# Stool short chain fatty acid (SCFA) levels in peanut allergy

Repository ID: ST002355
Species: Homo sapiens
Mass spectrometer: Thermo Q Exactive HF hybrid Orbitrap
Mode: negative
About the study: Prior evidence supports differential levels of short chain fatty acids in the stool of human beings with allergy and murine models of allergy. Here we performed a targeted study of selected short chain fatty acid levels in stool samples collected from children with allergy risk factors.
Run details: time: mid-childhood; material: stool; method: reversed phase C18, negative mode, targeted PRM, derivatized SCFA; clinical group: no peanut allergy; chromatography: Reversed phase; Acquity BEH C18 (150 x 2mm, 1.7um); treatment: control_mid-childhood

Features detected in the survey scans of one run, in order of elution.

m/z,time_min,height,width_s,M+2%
159.9785,10.13,4.2e4,3,-
161.0115,10.14,4.6e4,3,-
392.1595,10.14,4.5e4,3,-
313.1421,10.16,4.6e4,4,-
319.1426,10.17,4.4e4,3,-
184.9154,10.30,4.3e4,6,-
159.0402,10.35,4.8e4,3,-
161.0654,10.36,4.8e4,5,-
166.0250,10.36,4.7e4,2,-
212.9826,10.38,4.8e4,2,-
233.9845,10.38,4.7e4,2,-
285.1219,10.38,4.6e4,5,-
202.0386,10.39,4.7e4,5,-
325.1533,10.39,4.1e4,2,-
281.0796,10.42,4.7e4,6,-
172.0720,10.46,4.7e4,4,-
199.0834,10.48,4.8e4,9,-
188.0673,10.68,4.7e4,4,-
334.1270,10.68,4.7e4,5,-
313.1421,10.69,4.7e4,10,-
360.1429,10.70,4.7e4,5,-
363.1436,10.72,4.8e4,8,-
263.0788,10.72,4.8e4,4,-
212.9827,10.91,4.7e4,2,-
262.1311,10.91,4.5e4,5,-
166.0250,10.92,4.8e4,2,-
